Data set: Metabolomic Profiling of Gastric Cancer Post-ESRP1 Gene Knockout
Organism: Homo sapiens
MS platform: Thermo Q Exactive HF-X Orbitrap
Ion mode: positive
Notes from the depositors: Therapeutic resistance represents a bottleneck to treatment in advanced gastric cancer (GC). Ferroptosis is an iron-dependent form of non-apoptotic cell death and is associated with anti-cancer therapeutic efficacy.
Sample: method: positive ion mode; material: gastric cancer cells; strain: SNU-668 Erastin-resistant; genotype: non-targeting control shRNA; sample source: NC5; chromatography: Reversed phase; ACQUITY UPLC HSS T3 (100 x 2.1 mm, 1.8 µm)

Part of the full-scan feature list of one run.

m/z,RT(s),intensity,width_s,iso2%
169.0456,24,2.2e6,3,-
101.0254,24,2.2e6,3,-
163.0447,24,2.2e6,3,-
94.5461,24,2.1e6,2,-
207.1074,24,2.1e6,3,-
119.0554,24,1.9e6,3,-
303.0768,24,1.9e6,2,-
168.0503,24,1.7e6,2,-
223.9886,24,1.6e6,2,-
187.0812,24,1.5e6,2,-
117.0398,24,1.5e6,3,-
186.0609,24,1.5e6,3,-
160.0816,24,1.5e6,3,-
132.9981,24,1.4e6,3,-
142.0348,24,1.3e6,3,-
211.0923,24,1.3e6,2,-
115.0115,24,1.2e6,3,-
156.0140,24,1.2e6,3,-
230.1232,24,1.2e6,3,-
74.0327,24,1.1e6,3,-
119.0190,24,1.0e6,3,-
265.0149,24,1.0e6,2,-
175.0448,24,1.0e6,3,-
159.0500,24,8.6e5,2,-
92.0529,24,8.6e5,3,-
77.0088,24,8.2e5,2,-
149.9527,24,7.9e5,3,-
133.0971,24,5.8e6,2,-
116.0707,24,4.8e6,2,-
72.0813,24,4.0e6,4,-
89.1077,24,1.8e6,3,-
115.0867,24,1.1e6,2,-
286.9579,24,1.0e6,2,-
231.1391,24,1.0e6,2,-
148.1096,24,8.0e5,2,-
70.0656,24,7.9e5,2,-
204.9568,25,6.8e6,2,-
272.9439,25,6.2e6,2,-
148.1160,25,5.6e6,3,-
215.0874,25,4.7e6,2,-
129.1022,25,1.6e6,3,-
185.1146,25,1.5e6,4,-
136.0731,25,8.2e5,2,-
239.1614,25,6.3e6,11,-
301.1404,25,5.5e6,7,-
288.9177,25,3.6e6,2,-
327.0509,25,3.0e6,2,-
378.8997,25,3.0e6,2,-
294.9385,25,2.4e6,2,-
343.0249,25,2.3e6,2,-
362.9254,25,2.3e6,2,-
446.8867,25,2.2e6,2,-
217.0468,25,2.0e6,6,-
309.2029,25,1.9e6,7,-
259.0635,25,1.8e6,2,-
237.1456,25,1.7e6,5,-
177.0609,25,1.5e6,2,-
304.2605,25,1.5e6,11,-
220.9307,25,1.2e6,2,-
167.1041,25,9.3e5,9,-
358.9986,25,7.5e5,2,-
158.9640,26,1.2e7,2,-
169.0946,26,1.2e7,3,8
174.9379,26,8.1e6,2,-
258.8990,26,7.3e6,2,-
316.8781,26,5.7e6,2,-
129.1387,26,5.6e6,2,-
161.1283,26,4.2e6,3,-
232.9171,26,4.0e6,2,-
112.1123,26,3.5e6,2,-
300.9042,26,3.2e6,2,-
310.9123,26,3.2e6,2,-
218.1860,26,3.1e6,3,-
83.0472,26,2.8e6,4,-
338.8600,26,2.7e6,2,-
326.8862,26,2.2e6,2,-
394.8736,26,1.9e6,2,-
317.1142,26,1.9e6,11,-
274.8727,26,1.9e6,2,-
270.8727,26,1.8e6,2,-
335.0106,26,1.8e6,2,-
144.1018,26,1.7e6,3,-
254.8990,26,1.7e6,2,-
400.8396,26,1.6e6,2,-
278.9225,26,1.4e6,2,-
244.9233,26,1.4e6,2,-
260.8970,26,1.3e6,2,-
275.0375,26,1.2e6,2,-
298.1868,26,1.1e6,2,-
294.8963,26,1.1e6,2,-
322.8440,26,1.0e6,2,-
406.8052,26,9.4e5,2,-
176.9360,26,7.5e5,2,-
106.9508,26,8.6e6,3,-
207.0505,26,8.1e6,2,10
248.8909,26,6.2e6,2,-
190.9117,26,4.4e6,2,-
264.8648,26,3.0e6,2,-
332.8517,26,3.0e6,2,-
182.9019,26,2.9e6,3,-
